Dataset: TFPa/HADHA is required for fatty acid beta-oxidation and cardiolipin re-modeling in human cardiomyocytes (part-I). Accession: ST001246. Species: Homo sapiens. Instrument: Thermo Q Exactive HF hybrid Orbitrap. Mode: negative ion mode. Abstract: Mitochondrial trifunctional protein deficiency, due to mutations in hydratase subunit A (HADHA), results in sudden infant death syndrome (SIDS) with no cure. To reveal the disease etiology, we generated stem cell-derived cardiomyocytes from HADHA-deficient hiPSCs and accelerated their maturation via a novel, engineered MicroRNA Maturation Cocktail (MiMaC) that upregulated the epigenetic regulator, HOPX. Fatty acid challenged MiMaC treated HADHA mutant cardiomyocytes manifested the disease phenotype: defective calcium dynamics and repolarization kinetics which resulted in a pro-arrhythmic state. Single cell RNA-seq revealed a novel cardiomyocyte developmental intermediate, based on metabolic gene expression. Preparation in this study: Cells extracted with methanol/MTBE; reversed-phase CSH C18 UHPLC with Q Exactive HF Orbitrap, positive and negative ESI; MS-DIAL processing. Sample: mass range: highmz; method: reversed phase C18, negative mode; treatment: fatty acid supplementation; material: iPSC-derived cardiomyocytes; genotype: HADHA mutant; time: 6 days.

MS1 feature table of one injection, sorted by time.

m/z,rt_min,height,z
1811.3127,6.61,2.1e4,1
1582.3033,6.61,1.8e4,-
1701.3314,6.61,7.2e4,-
1717.3227,6.61,5.5e4,1
1608.2946,6.61,4.8e4,-
1650.2538,6.61,3.8e4,1
1626.2255,6.61,3.0e4,-
1703.2938,6.61,3.0e4,1
1746.3189,6.61,2.8e4,1
1782.3365,6.61,2.5e4,-
1657.3043,6.61,2.1e4,-
1784.3256,6.61,1.8e4,-
1622.3112,6.61,1.7e4,-
1639.2926,6.61,1.9e4,-
1691.3170,6.62,2.7e4,-
1627.2194,6.62,2.5e4,1
1721.2932,6.62,2.0e4,-
1556.2894,6.62,1.9e4,1
1436.2048,6.63,3.6e4,1
1693.2759,6.63,2.3e4,1
1571.2228,6.63,2.2e4,-
1652.2351,6.63,1.9e4,1
1411.1914,6.63,1.7e4,-
1597.2372,6.66,1.8e4,-
1596.2371,6.67,1.8e4,-
1562.1912,6.70,1.9e4,1
1569.1652,6.77,2.0e4,-
1568.1584,6.77,2.0e4,-
1547.1826,6.77,2.5e4,-
1587.2781,6.78,1.8e4,1
1546.1800,6.79,2.8e4,-
1606.2592,6.79,2.5e4,1
1634.1262,6.79,2.4e4,1
1658.1653,6.79,2.1e4,1
1570.1524,6.79,1.7e4,-
1278.1035,6.79,1.2e5,1
1207.0634,6.79,1.1e5,1
1277.1029,6.79,9.4e4,-
1205.0643,6.79,7.8e4,1
1670.1548,6.79,7.0e4,1
1427.1267,6.79,5.3e4,1
1582.2560,6.79,3.3e4,1
1677.2761,6.79,2.9e4,1
1622.2589,6.79,2.4e4,1
1426.8855,6.79,2.4e4,1
1654.2485,6.79,1.9e4,1
1349.9036,6.79,1.8e4,1
1666.1740,6.80,9.5e4,-
1580.1993,6.80,9.3e4,1
1642.1306,6.80,8.2e4,1
1424.9103,6.80,6.2e4,1
1660.1586,6.80,5.5e4,1
1409.8892,6.80,3.1e4,-
1624.1557,6.80,2.8e4,1
1742.1602,6.80,2.7e4,1
1706.1615,6.80,2.3e4,-
1682.1341,6.80,2.2e4,1
1735.1561,6.80,2.1e4,1
1749.1779,6.80,1.9e4,-
1637.1226,6.80,1.9e4,1
1602.1798,6.80,6.2e4,1
1652.1498,6.80,3.6e4,1
1676.2702,6.80,2.1e4,1
1600.1429,6.80,1.8e4,1
1669.1534,6.80,8.9e4,-
1569.2723,6.80,4.7e4,-
1289.8776,6.80,2.9e4,1
1423.9088,6.81,7.7e4,-
1410.8937,6.81,2.6e4,-
1734.1524,6.81,2.3e4,-
1667.1772,6.82,9.8e4,1
1588.1906,6.82,7.2e4,1
1570.2704,6.82,4.9e4,1
1431.1213,6.82,2.4e4,-
1341.0642,6.82,1.7e4,1
1672.2704,6.83,5.5e4,1
1610.1837,6.83,2.0e4,1
1627.1822,6.83,1.9e4,-
1400.1791,6.83,4.6e4,1
1646.2573,6.83,3.6e4,1
1239.1441,6.83,3.0e4,1
1377.1735,6.83,2.9e4,-
1402.8678,6.84,7.6e4,-
1235.1459,6.84,4.4e4,1
1604.1899,6.84,3.7e4,-
1337.0689,6.84,2.3e4,-
1707.1675,6.84,2.3e4,1
1650.2419,6.84,2.2e4,1
1748.1745,6.84,1.8e4,-
1432.1208,6.84,1.8e4,1
1435.8409,6.84,1.7e4,-
1605.1956,6.84,2.2e4,1
1405.8569,6.85,9.7e4,1
1451.8627,6.85,5.7e4,1
1238.1454,6.85,4.5e4,-
1626.1719,6.85,2.5e4,-
1488.8651,6.85,2.4e4,-
1403.8707,6.85,2.3e4,-
1479.8949,6.85,9.8e4,1
1455.8518,6.85,7.4e4,1
1395.8271,6.85,5.3e4,1
1359.8495,6.85,5.2e4,1
1441.8432,6.85,3.2e4,1
1482.8710,6.85,3.0e4,1
1501.8801,6.85,3.0e4,1
1433.8018,6.85,2.0e4,1
1622.1969,6.85,1.9e4,-
1487.8624,6.87,2.5e4,-
1431.8023,6.87,2.1e4,1
1459.8333,6.87,1.8e4,-
1235.1485,6.93,5.1e4,1
1584.2927,6.93,1.9e4,1
1252.7728,7.02,1.9e4,-
1271.2976,7.04,2.2e4,1
1298.7987,7.04,1.9e4,1
1276.8166,7.04,4.9e4,1
1262.7997,7.04,3.6e4,1
1216.7942,7.05,3.6e4,1
1270.2984,7.05,4.6e4,-
1245.2776,7.05,2.0e4,1
1308.1878,7.06,1.7e4,-
1220.1471,7.07,9.8e4,1
1309.1863,7.07,1.7e4,1
1349.1835,7.08,1.0e5,1
1514.1922,7.08,6.1e4,1
1536.1733,7.08,6.0e4,1
1277.1037,7.12,4.5e4,1
1714.4111,7.21,3.0e4,-
1571.2860,7.21,2.9e4,1
1716.4178,7.21,1.9e4,-
1701.4027,7.22,2.1e4,-
1717.3956,7.22,2.0e4,-
1681.3048,7.22,1.7e4,-
1597.3006,7.23,1.0e5,1
1715.4212,7.23,3.0e4,-
1775.3801,7.23,3.0e4,-
1348.1504,7.23,2.6e4,-
1679.3000,7.23,2.2e4,1
1751.3445,7.23,2.2e4,-
1826.3851,7.23,2.1e4,-
1832.3619,7.23,2.0e4,-
1655.2696,7.23,2.0e4,1
1694.3884,7.23,1.9e4,1
1700.4016,7.23,1.7e4,-
1830.3614,7.23,1.7e4,-
1718.3909,7.23,1.7e4,1
1692.3833,7.24,1.0e5,-
1266.1462,7.24,9.0e4,1
1758.3947,7.24,8.1e4,-
1770.4100,7.24,7.5e4,-
1839.3980,7.24,4.4e4,-
1710.3878,7.24,2.7e4,-
1543.2964,7.24,2.6e4,-
1349.1531,7.24,2.1e4,1
1778.3720,7.24,2.0e4,1
1776.3684,7.24,1.9e4,-
1792.3947,7.24,1.8e4,1
1831.3491,7.24,1.8e4,-
1856.3857,7.24,1.8e4,-
1773.3912,7.24,6.2e4,-
1749.3485,7.24,4.1e4,-
1760.3804,7.24,2.1e4,-
1268.1531,7.24,3.3e4,-
1840.3975,7.24,2.9e4,1
1756.3898,7.24,1.2e5,1
1664.3574,7.24,1.1e5,1
1771.4134,7.24,8.8e4,1
1693.3844,7.24,5.2e4,-
1774.3857,7.24,5.0e4,-
1759.3892,7.24,4.5e4,-
1838.3974,7.24,4.2e4,-
1746.3649,7.24,3.7e4,1
1742.3745,7.24,3.3e4,1
1750.3445,7.24,3.3e4,-
1711.3887,7.24,3.2e4,1
1824.3739,7.24,2.8e4,1
1544.2984,7.24,2.7e4,-
1628.3786,7.24,2.3e4,1
1724.3148,7.24,1.9e4,-
1828.3686,7.24,1.9e4,1
1852.3972,7.24,1.7e4,1
1722.3093,7.24,1.7e4,-
1723.3168,7.27,1.9e4,-
1365.8994,7.45,2.8e4,1
1354.2588,7.47,3.6e4,1
1330.2137,7.47,1.4e5,1
1294.2378,7.47,8.6e4,1
1304.1986,7.49,7.4e4,1
1277.1039,7.49,2.5e4,1
1319.2956,7.49,2.3e4,1
1328.2408,7.49,1.9e4,1
1268.2224,7.49,4.9e4,1
1280.1032,7.49,2.5e4,1
1361.3437,7.49,1.9e4,-
1437.3076,7.51,2.1e4,1
1362.3424,7.51,2.1e4,1
1318.2968,7.52,4.7e4,-
1341.8894,7.52,1.9e4,-
1367.9057,7.58,8.0e4,1
1389.8871,7.58,3.1e4,-
1369.9122,7.59,3.0e4,-
1390.8906,7.59,2.7e4,-
1415.9030,7.67,4.1e4,1
1393.9209,7.68,1.1e5,1
1217.1391,7.72,3.8e4,1
1470.9538,7.77,8.9e4,1
1491.9338,7.77,3.2e4,1
1408.9427,7.89,2.4e4,1
1343.9056,7.90,4.9e4,1
1407.9389,7.90,2.7e4,-
1365.8875,7.90,1.7e4,-
1420.3359,7.91,2.7e4,-
1509.3274,7.91,2.2e4,-
1345.9117,7.91,1.8e4,1
1514.3268,7.91,1.8e4,-
1401.3454,7.92,4.6e4,1
1510.3273,7.92,3.1e4,1
1400.3464,7.93,8.7e4,-
1512.3270,7.93,3.2e4,1
1393.9120,7.93,8.9e4,-
1442.9210,7.93,8.1e4,-
1433.9567,7.95,4.6e4,1
1449.8613,7.95,2.2e4,1
1455.9317,7.95,1.9e4,1
1373.9330,7.95,1.8e4,-
1372.9297,7.96,6.5e4,-
1517.9520,7.96,5.2e4,1
1576.9333,7.96,1.7e4,-
1526.8968,7.97,4.0e4,1
1249.2199,7.97,1.9e4,1
1251.2989,7.99,1.9e4,-
1261.3262,8.00,1.1e5,1
1485.9065,8.00,7.1e4,1
1275.3419,8.00,6.0e4,1
1567.9047,8.00,4.4e4,1
1253.2982,8.00,3.8e4,1
1521.8863,8.00,3.6e4,-
1252.2993,8.00,2.8e4,-
1562.8675,8.00,2.5e4,-
1280.1026,8.00,2.2e4,-
1643.8832,8.00,2.0e4,-
1607.9001,8.00,1.8e4,-
1439.8980,8.01,9.7e4,-
1480.9062,8.01,7.1e4,1
1557.8738,8.01,4.8e4,1
1525.8902,8.01,4.3e4,-
1533.8329,8.01,3.2e4,1
1497.8652,8.01,3.0e4,-
1397.1392,8.01,2.9e4,-
1523.9950,8.01,2.5e4,-
1657.9212,8.01,2.0e4,-
1581.9276,8.01,7.7e4,1
1576.9120,8.01,4.5e4,-
1598.8889,8.01,2.3e4,1
1397.0999,8.01,2.1e4,-
1639.8894,8.01,2.1e4,1
1457.9095,8.01,2.1e4,1
1396.7754,8.01,1.9e4,-
1625.9284,8.01,1.7e4,1
1543.9517,8.01,3.8e4,1
1603.9082,8.01,2.5e4,-
1434.8870,8.01,2.2e4,-
1562.8456,8.01,1.9e4,-
1489.9145,8.01,1.9e4,1
1561.8610,8.02,3.5e4,-
1650.9141,8.02,2.1e4,-
1597.8978,8.02,2.2e4,-
1401.9452,8.02,1.9e4,-
1487.9077,8.03,2.9e4,1
1433.8787,8.03,2.9e4,-
1398.2347,8.03,2.1e4,-
1572.9053,8.03,1.8e4,1
1551.9071,8.04,9.0e4,1
1522.9752,8.04,8.6e4,-
1549.9245,8.04,6.2e4,1
1515.9282,8.04,4.8e4,-
1586.8754,8.04,4.7e4,1
1633.9079,8.04,4.1e4,1
1399.2340,8.04,3.2e4,1
1396.1374,8.04,3.1e4,-
1627.8947,8.04,3.0e4,-
1615.9016,8.04,2.7e4,-
1663.9138,8.04,2.7e4,-
1277.1027,8.04,2.6e4,-
1641.8704,8.04,2.2e4,1
1560.8509,8.04,6.0e4,-
1624.9064,8.04,4.9e4,-
1657.9561,8.04,3.4e4,1
1460.2002,8.04,3.3e4,-
1692.9051,8.04,3.3e4,-
1613.8917,8.04,3.1e4,-
1666.8949,8.04,2.9e4,-
1690.9324,8.04,2.7e4,-
1379.9927,8.04,2.7e4,-
1563.8693,8.04,2.6e4,-
1606.8732,8.04,2.5e4,-
1617.9214,8.04,2.5e4,-
1535.9237,8.04,2.4e4,-
1684.9295,8.04,2.2e4,-
1310.1876,8.04,1.8e4,-
1576.9542,8.05,1.1e5,-
1578.9298,8.05,1.1e5,1
1570.9519,8.05,1.1e5,-
1501.9933,8.05,1.0e5,-
1584.8946,8.05,8.5e4,1
1557.9450,8.05,5.6e4,-
1561.8480,8.05,4.2e4,-
1597.9347,8.05,4.0e4,-
1562.9384,8.05,3.2e4,-
1652.9471,8.05,3.1e4,-
1534.9084,8.05,3.0e4,-
1564.8836,8.05,2.9e4,-
1679.9636,8.05,2.9e4,-
1610.9182,8.05,6.6e4,-
1545.8719,8.05,5.8e4,1
1605.9107,8.05,4.1e4,-
1689.9350,8.05,3.1e4,-
1428.4181,8.05,2.2e4,-
1442.9250,8.06,7.4e4,-
1516.9314,8.06,4.6e4,-
1677.9266,8.06,3.8e4,-
1496.8729,8.06,3.4e4,-
1437.8558,8.06,1.8e4,-
1247.2190,8.06,1.7e4,-
1537.8913,8.06,6.9e4,-
1596.9406,8.06,5.4e4,-
1625.9053,8.06,5.1e4,-
1559.8658,8.06,4.9e4,-
1580.9177,8.06,4.5e4,-
1683.9274,8.06,4.1e4,-
1651.9387,8.06,4.0e4,-
1540.8903,8.06,3.6e4,-
1280.0001,8.06,3.4e4,-
1502.9963,8.06,3.0e4,-
1379.9003,8.06,1.7e4,-
1575.9495,8.07,1.2e5,-
1424.1228,8.07,8.6e4,-
1611.9123,8.07,5.5e4,-
1358.6248,8.07,3.9e4,-
1458.2027,8.07,2.9e4,-
1541.9037,8.07,1.1e5,-
1461.9081,8.07,1.0e5,1
1440.9205,8.07,9.1e4,-
1588.9039,8.07,7.5e4,-
1544.8674,8.07,6.6e4,-
1483.9223,8.07,6.0e4,-
1538.8942,8.07,5.2e4,1
1670.9130,8.07,4.3e4,-
1433.4369,8.07,2.3e4,-
1626.9029,8.07,2.2e4,-
1562.1243,8.07,2.1e4,-
1450.4076,8.07,1.8e4,-
1513.9265,8.08,1.2e5,1
1522.8784,8.08,1.1e5,1
1736.2104,8.08,4.8e4,-
1358.6420,8.08,4.4e4,-
1497.8904,8.08,4.2e4,-
1490.8607,8.08,3.2e4,-
1397.2349,8.08,2.0e4,1
1623.9050,8.08,5.0e4,-
1407.9307,8.08,4.6e4,-
1441.4238,8.09,1.4e5,1
1594.9252,8.09,1.3e5,1
1583.8913,8.09,1.1e5,-
1421.6826,8.09,1.0e5,-
1587.8971,8.09,1.0e5,-
1577.9509,8.09,7.5e4,-
1550.9187,8.09,6.3e4,-
1422.2747,8.09,6.2e4,-
1669.9019,8.09,6.0e4,-
1675.9229,8.09,5.8e4,-
1421.6265,8.09,5.7e4,-
1630.9250,8.09,4.6e4,-
1279.1005,8.09,4.5e4,-
1444.7241,8.09,4.4e4,-
1561.1223,8.09,3.8e4,-
1378.8959,8.09,2.0e4,-
1569.9488,8.09,1.3e5,-
1422.2165,8.09,1.0e5,-
1548.9173,8.09,1.0e5,-
1542.9082,8.09,7.7e4,-
1495.8574,8.09,2.9e4,-
1484.9250,8.09,4.9e4,-
1561.9375,8.09,4.5e4,-
1383.9327,8.10,4.9e4,-
1620.9369,8.11,7.5e4,-
1564.9002,8.11,5.3e4,-
1454.4314,8.11,1.4e5,2
1633.9537,8.12,1.1e5,-
1556.9337,8.12,9.7e4,-
1563.8978,8.13,9.3e4,-
1476.4223,8.13,1.2e5,-
1534.9436,8.13,1.1e5,-
1619.9381,8.13,1.1e5,-
1447.6297,8.14,1.4e5,-
1383.9156,8.14,1.4e5,-
1390.8936,8.14,1.0e5,-
1531.9147,8.15,8.2e4,-
1518.7309,8.15,1.3e5,-
1219.1351,8.15,1.3e5,-
